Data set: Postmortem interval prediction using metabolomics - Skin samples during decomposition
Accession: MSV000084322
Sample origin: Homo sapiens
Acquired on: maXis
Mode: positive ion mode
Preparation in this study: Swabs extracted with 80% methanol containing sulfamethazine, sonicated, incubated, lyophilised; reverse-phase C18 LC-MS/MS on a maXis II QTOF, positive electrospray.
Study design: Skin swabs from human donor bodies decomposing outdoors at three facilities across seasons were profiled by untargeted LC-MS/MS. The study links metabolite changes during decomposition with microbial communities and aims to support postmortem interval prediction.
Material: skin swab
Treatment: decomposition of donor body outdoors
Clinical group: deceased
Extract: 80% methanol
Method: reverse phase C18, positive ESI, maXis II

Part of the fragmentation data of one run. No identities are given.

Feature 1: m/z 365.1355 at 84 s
163.075	71
183.902	33
205.046	100

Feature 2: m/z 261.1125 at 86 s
227.298	5
244.165	4
261.110	100

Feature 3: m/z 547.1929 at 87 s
227.112	11
233.083	23
234.084	14
236.019	7
262.094	9
314.256	17
329.239	6
337.068	20
337.109	100
338.112	29
339.047	12
339.103	12
407.065	9
485.052	8

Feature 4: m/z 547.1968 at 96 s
151.964	4
178.980	5
233.084	17
234.089	4
238.998	4
311.167	2
329.174	5
337.032	3
337.103	100
338.103	12
339.118	4
357.001	4
391.064	4
408.053	2

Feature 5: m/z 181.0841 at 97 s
177.980	12
181.086	100

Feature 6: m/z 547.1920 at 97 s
232.970	5
233.067	3
233.089	9
267.049	8
285.009	8
315.090	3
336.978	2
337.036	14
337.101	100
338.034	7
338.099	19
365.148	7
396.063	4
458.484	2

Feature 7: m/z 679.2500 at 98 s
193.034	6
337.009	4
337.103	37
337.199	4
365.066	5
365.135	100
366.086	5
366.139	26
367.140	6
369.136	4
397.143	6
426.080	4
481.034	5
491.233	4

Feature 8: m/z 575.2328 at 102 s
233.077	14
261.079	14
261.113	44
337.032	16
337.111	100
339.085	10
340.058	15
361.860	4
365.098	11
365.138	76
366.131	49
366.205	6

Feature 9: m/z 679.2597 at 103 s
257.046	4
317.005	5
327.152	6
337.100	50
338.110	7
357.200	9
365.001	5
365.054	11
365.133	100
366.145	17
367.120	9
423.138	4
424.309	4
435.150	6

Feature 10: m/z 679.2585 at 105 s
165.075	5
317.132	4
325.059	5
337.106	54
338.066	5
338.116	16
339.077	5
361.116	7
365.138	100
366.077	4
366.143	19
417.071	6
497.324	4
601.111	4

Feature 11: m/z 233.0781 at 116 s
179.092	3
233.077	100

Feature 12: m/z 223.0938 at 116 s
222.085	4
223.041	13
223.092	100

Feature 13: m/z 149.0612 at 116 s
105.038	44
106.019	16
149.060	100

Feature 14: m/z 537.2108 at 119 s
167.070	6
173.079	8
184.082	6
197.007	5
207.094	9
223.090	11
225.118	18
261.121	9
321.950	10
337.034	12
337.104	100
338.084	14
338.122	17
445.082	7

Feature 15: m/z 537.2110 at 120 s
215.085	7
223.096	4
225.114	7
265.250	12
293.119	4
317.125	7
336.999	6
337.035	6
337.102	100
337.237	5
338.110	28
364.998	6
427.077	6
537.211	7

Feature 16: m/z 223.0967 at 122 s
123.573	10
145.107	12
149.586	5
181.928	14
223.099	100

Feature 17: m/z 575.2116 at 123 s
211.103	13
233.047	16
233.081	21
261.119	29
262.116	18
295.082	12
321.126	21
333.057	11
337.046	12
337.105	85
338.100	30
354.113	12
365.091	24
365.141	100

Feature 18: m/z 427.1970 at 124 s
95.089	12
155.024	7
159.083	10
169.013	8
171.115	9
175.073	13
197.013	9
211.108	11
225.122	14
247.085	8
265.141	100
266.151	28
275.082	9
286.089	11

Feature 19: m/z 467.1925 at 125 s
255.093	10
258.935	10
300.133	6
305.136	13
337.100	11
338.064	10
421.110	3
437.135	8
449.183	8
467.191	100

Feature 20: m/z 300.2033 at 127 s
97.067	11
167.072	13
178.104	7
195.114	13
239.104	8
239.152	6
263.122	11
283.138	32
283.176	100
284.184	21

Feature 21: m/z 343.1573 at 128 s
105.038	19
109.028	7
147.042	7
161.067	11
163.074	100
164.082	6
167.065	7
185.045	11
193.047	9
199.063	11
201.029	4
256.087	9
299.138	8
341.269	7

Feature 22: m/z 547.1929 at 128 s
185.117	3
198.084	4
233.083	12
283.105	5
285.146	5
285.173	3
310.169	4
337.106	100
338.081	6
338.113	21
339.089	3
347.006	3
428.061	3
479.181	4

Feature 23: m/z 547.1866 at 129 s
163.079	5
228.104	4
233.078	13
251.064	6
324.712	4
337.103	100
338.113	11
338.966	3
389.080	4
423.187	4
479.082	4
513.159	4
527.083	4
545.146	5

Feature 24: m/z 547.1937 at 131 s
221.024	3
233.072	12
233.101	5
249.110	5
261.106	3
277.069	3
285.065	3
285.124	4
337.027	3
337.101	100
337.211	4
338.106	23
365.099	4
394.194	3

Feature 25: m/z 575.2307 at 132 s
173.096	13
181.044	13
233.078	11
251.079	11
261.105	42
266.108	16
306.061	11
337.042	18
337.100	100
338.105	27
343.031	12
365.138	91
366.142	13
367.131	13

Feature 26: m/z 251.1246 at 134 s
251.123	100

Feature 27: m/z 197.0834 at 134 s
125.959	11
139.078	16
149.063	10
151.041	19
151.066	11
179.059	16
179.080	8
180.076	26
197.084	100

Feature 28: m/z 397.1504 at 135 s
167.072	12
187.076	6
210.088	8
211.093	7
225.079	5
234.072	4
234.088	6
235.100	6
241.071	5
287.082	12
367.110	4
371.082	5
381.126	4
397.151	100

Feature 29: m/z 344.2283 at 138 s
133.086	17
153.065	9
163.047	10
163.078	100
164.078	21
177.107	9
229.066	8
239.142	9
279.162	9
309.137	7
327.128	8
327.202	88
328.142	8
328.211	14

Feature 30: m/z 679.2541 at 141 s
244.096	4
248.082	4
337.008	6
337.059	20
337.103	66
338.116	15
365.097	24
365.135	100
366.051	4
366.145	20
367.129	11
367.195	6
440.250	4
676.269	5

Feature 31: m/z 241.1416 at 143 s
119.091	12
126.050	8
142.091	3
183.145	9
201.198	5
209.003	8
223.127	5
241.142	100

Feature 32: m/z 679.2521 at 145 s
231.075	6
243.101	6
279.122	6
283.106	6
337.012	6
337.102	58
338.056	7
338.112	14
339.117	11
365.134	100
366.085	11
366.137	45
368.952	6
493.101	7

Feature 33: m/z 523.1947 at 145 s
176.210	4
209.079	6
210.091	4
259.073	8
261.068	4
262.060	5
280.204	4
283.114	5
291.060	4
291.158	5
335.220	5
337.103	100
338.106	28
339.114	4

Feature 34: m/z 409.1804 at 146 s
97.024	13
119.076	10
173.054	18
209.079	13
226.098	14
235.076	11
249.112	13
267.111	12
268.076	12
275.126	12
330.946	14
395.016	12
407.192	15
409.183	100

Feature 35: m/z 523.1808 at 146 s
161.057	13
247.077	16
258.982	12
262.118	11
265.139	11
267.166	10
269.128	11
281.146	12
283.147	11
284.158	11
337.108	100
338.118	21
365.107	15
409.124	13

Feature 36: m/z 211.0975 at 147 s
98.061	24
105.019	27
105.035	18
125.056	29
149.060	100
150.067	25
167.079	9
193.082	16
195.092	23
200.894	5

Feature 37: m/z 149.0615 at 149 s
149.067	100

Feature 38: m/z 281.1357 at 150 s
112.039	13
124.117	21
149.132	12
162.047	10
171.139	14
179.085	15
183.210	10
195.097	10
195.179	12
251.109	13
265.132	25
265.260	15
279.139	17
281.138	100

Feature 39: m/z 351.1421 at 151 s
151.094	24
167.089	21
195.084	23
227.077	22
237.056	21
239.103	27
240.078	37
283.106	23
302.086	20
315.126	100
316.124	21
333.078	32
333.108	41
333.136	39

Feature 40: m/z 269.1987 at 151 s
87.929	4
112.092	19
129.111	12
165.095	8
209.111	9
219.212	9
227.085	3
232.056	7
233.073	10
250.122	15
262.987	9
269.201	100

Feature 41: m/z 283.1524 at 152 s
93.051	90
100.052	84
119.091	57
125.093	89
183.108	72
223.995	52
234.050	47
247.242	66
261.072	96
265.112	88
265.134	73
265.267	55
266.272	45
281.116	100

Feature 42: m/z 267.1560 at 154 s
105.026	7
139.049	10
148.044	10
187.090	2
188.094	9
191.114	7
195.103	8
209.109	9
216.019	6
241.140	8
267.153	100

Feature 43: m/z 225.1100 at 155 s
95.085	20
109.094	23
167.054	22
200.980	20
207.038	25
207.105	26
225.108	100

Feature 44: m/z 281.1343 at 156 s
95.080	28
204.040	23
221.088	23
237.190	22
262.071	18
263.133	23
265.140	18
265.234	29
268.811	5
279.158	10
281.131	100

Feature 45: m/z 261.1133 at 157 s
182.978	9
197.042	9
207.105	4
209.833	3
214.180	4
219.939	7
224.138	10
239.095	8
242.171	6
243.085	8
243.162	9
261.113	100

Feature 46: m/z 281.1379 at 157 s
109.106	19
123.109	25
157.126	34
164.074	30
177.864	6
180.180	17
204.020	16
209.146	23
235.205	19
263.139	50
265.155	38
265.218	15
279.123	16
281.136	100

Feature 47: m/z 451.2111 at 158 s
181.039	13
231.166	14
233.083	14
239.106	11
267.165	16
269.070	12
269.155	17
279.087	11
281.145	17
338.113	16
391.191	51
392.202	12
432.181	14
449.225	100

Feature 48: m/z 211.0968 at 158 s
105.036	52
105.069	14
149.018	9
149.061	100
150.068	11
156.049	5
163.075	10
167.074	25
181.053	18
181.185	5
195.090	15
211.093	89

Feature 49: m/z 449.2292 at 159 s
175.115	19
232.100	23
245.075	36
249.053	24
253.060	20
261.104	28
262.117	23
277.106	22
301.033	27
307.047	33
413.241	21
447.058	30
447.225	20
449.232	100

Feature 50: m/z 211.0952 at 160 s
95.059	17
104.958	19
105.036	33
149.045	51
149.062	100
150.066	43
152.042	31
153.118	7
175.100	17
177.085	29
193.130	13

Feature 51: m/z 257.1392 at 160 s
111.084	9
139.043	10
151.117	12
163.073	8
227.096	9
240.171	9
257.141	100

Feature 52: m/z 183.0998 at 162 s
95.051	10
97.967	11
111.077	12
123.118	8
125.054	13
131.972	8
154.085	14
159.964	8
165.081	13
167.095	29
183.098	100

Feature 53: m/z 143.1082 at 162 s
97.098	37
97.920	4
98.061	10
107.085	30
125.078	34
125.097	100
126.093	13
143.110	84

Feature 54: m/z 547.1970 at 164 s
167.070	10
233.080	6
247.004	4
277.115	4
281.103	5
281.121	4
305.138	4
335.157	5
337.032	13
337.105	100
338.004	5
338.090	14
338.119	13
500.200	5

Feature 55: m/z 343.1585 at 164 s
105.033	35
162.992	12
163.034	26
163.078	100
164.066	16
181.041	53
182.034	16
183.052	10
183.091	11
192.041	10
199.027	11
209.098	10
233.064	10
237.111	9

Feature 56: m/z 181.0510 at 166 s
109.101	18
125.061	17
149.058	6
162.048	15
163.041	16
163.079	20
181.054	100

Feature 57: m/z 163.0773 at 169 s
105.036	55
123.045	17
123.074	15
163.073	100

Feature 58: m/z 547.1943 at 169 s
162.072	8
167.070	6
233.078	21
235.103	6
261.104	6
332.226	8
337.100	100
338.063	12
338.110	33
345.055	8
401.155	7
436.223	6
470.150	6
545.184	7

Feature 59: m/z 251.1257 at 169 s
123.082	5
173.079	3
175.081	6
191.075	3
206.086	4
208.083	5
209.086	4
217.205	5
221.036	4
232.061	5
233.155	4
233.223	2
235.109	5
251.129	100

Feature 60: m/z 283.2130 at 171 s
97.091	4
109.091	4
112.087	37
123.043	27
135.117	8
163.083	4
180.102	5
181.146	4
195.095	5
197.007	5
207.106	5
264.126	4
265.147	6
283.214	100

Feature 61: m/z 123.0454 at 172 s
123.042	100

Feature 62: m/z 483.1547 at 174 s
85.017	28
97.029	30
181.050	100
195.008	31
205.093	32
232.086	32
267.156	39
267.176	49
268.165	45
281.103	29
307.139	30
313.146	30
367.043	28
481.254	61

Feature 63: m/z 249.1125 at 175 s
131.087	100
159.084	46
163.091	68
171.050	49
171.085	56
178.061	61
187.074	72
189.092	56
203.067	67
204.071	78
231.102	74
233.005	48
234.087	45
247.115	61

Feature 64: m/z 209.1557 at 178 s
93.015	11
97.072	10
99.050	22
109.091	18
109.103	11
123.067	12
127.113	19
131.088	13
133.102	11
149.062	59
151.120	24
167.146	13
191.140	23
209.153	100

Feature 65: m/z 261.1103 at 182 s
133.104	6
149.125	5
152.989	5
171.087	4
185.034	7
197.119	7
198.118	3
227.151	11
245.128	7
261.113	100

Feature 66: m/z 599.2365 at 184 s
167.074	24
180.090	10
181.049	100
185.046	11
199.066	11
205.073	17
205.091	18
219.105	13
235.098	26
247.091	10
265.107	31
266.111	10
283.155	11
343.097	34

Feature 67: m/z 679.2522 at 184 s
89.063	4
133.084	12
175.099	6
177.112	6
178.123	5
307.154	4
335.173	5
337.102	91
338.107	16
347.139	5
365.136	100
366.122	18
367.121	7
367.158	5

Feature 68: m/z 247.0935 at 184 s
159.100	5
165.060	24
199.065	21
215.073	20
228.149	26
234.919	15
247.097	100

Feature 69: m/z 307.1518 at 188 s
97.024	5
145.041	6
147.967	4
152.058	6
195.104	4
207.035	4
245.036	4
248.071	4
273.146	6
288.201	4
289.148	4
298.131	6
305.139	15
307.148	100

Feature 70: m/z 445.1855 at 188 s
103.052	7
137.056	6
165.082	7
171.087	9
233.082	44
270.181	8
281.188	7
297.095	7
317.159	7
391.155	8
397.149	7
407.080	7
443.241	8
445.189	100

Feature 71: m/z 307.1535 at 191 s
149.131	8
153.134	9
155.108	9
167.044	8
169.096	9
185.129	4
190.129	7
231.156	6
234.163	5
237.034	4
289.090	4
291.157	6
307.153	100

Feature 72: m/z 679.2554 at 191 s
117.076	4
277.064	4
283.168	4
335.182	6
337.106	73
338.091	8
364.994	4
365.038	4
365.138	100
366.079	5
366.138	29
367.134	7
367.208	8
421.195	5

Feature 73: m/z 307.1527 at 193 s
93.075	8
121.099	10
125.077	10
139.033	8
179.144	8
181.134	13
188.079	11
189.000	8
277.015	8
285.072	8
289.262	8
305.145	13
305.165	9
307.150	100

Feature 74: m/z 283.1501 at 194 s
95.060	6
105.040	7
114.989	6
123.044	13
123.100	7
150.127	6
153.132	12
163.151	8
179.026	7
197.120	7
247.221	7
253.089	7
263.108	6
283.149	100

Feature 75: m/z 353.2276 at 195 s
140.010	6
155.093	6
165.088	6
176.113	5
177.085	5
183.090	7
233.083	5
251.123	5
267.116	5
335.156	7
335.226	8
336.213	5
351.177	24
353.232	100

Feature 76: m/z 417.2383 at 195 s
89.060	42
133.085	30
167.075	9
177.115	41
178.110	14
188.109	10
205.088	13
205.133	9
207.084	10
233.036	9
233.079	100
234.079	19
309.137	9
407.195	10

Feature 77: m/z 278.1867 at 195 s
99.036	60
109.073	81
125.099	77
133.103	89
150.133	51
165.124	52
192.144	33
217.052	15
241.131	47
243.123	58
244.118	70
252.061	40
259.195	100
276.126	37

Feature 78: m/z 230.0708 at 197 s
105.035	100
106.033	16
149.057	19
150.063	30
160.980	11
160.994	16
164.033	10
179.005	22
197.010	43
207.050	11
212.105	21
213.110	11
215.020	69
230.071	60

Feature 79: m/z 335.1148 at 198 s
105.034	52
149.058	23
160.994	17
181.038	15
196.997	14
207.054	28
215.032	10
216.029	11
230.071	100
231.077	13
266.995	10
267.054	29
285.065	34
286.068	12

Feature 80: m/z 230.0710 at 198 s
105.033	100
106.040	20
143.080	11
149.056	56
150.062	17
151.066	18
160.993	27
189.125	13
193.118	11
197.005	23
212.096	24
215.024	68
225.074	21
230.071	75

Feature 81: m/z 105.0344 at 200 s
105.000	14
105.033	100
105.064	11

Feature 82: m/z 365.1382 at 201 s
121.106	2
153.060	2
155.088	3
163.074	2
193.093	3
208.045	4
209.016	2
235.265	3
251.129	10
293.138	2
310.220	3
363.131	4
363.187	6
365.135	100

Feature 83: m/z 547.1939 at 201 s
221.074	2
233.077	14
241.150	2
283.030	2
285.083	2
303.175	2
327.066	2
335.132	2
335.183	3
336.950	2
337.105	100
337.185	2
338.111	24
339.111	6

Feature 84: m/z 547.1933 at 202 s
129.037	1
149.066	2
233.078	12
233.111	1
234.080	2
234.120	2
321.169	1
337.104	100
337.166	1
338.111	19
339.053	1
339.089	1
339.116	4
544.260	1

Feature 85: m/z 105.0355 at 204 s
105.036	100
105.071	21

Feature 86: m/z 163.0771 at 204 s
105.015	9
105.038	10
145.107	13
159.038	15
163.077	100

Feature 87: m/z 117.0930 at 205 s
89.062	15
117.092	100

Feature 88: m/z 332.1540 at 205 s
105.034	7
128.121	6
135.120	7
144.115	7
149.017	7
149.062	100
189.106	6
201.055	6
227.076	10
255.114	10
270.160	6
287.125	22
313.198	7
332.154	10

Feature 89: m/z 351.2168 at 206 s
111.048	6
220.120	6
235.099	16
250.997	7
293.137	10
297.123	6
301.113	6
332.226	10
333.145	6
333.177	5
333.196	5
349.091	7
349.186	9
351.216	100

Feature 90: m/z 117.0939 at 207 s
76.030	14
83.047	14
89.059	14
117.092	100

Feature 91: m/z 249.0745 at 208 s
129.054	100
129.126	5
130.060	20
152.045	13
167.068	12
230.162	21
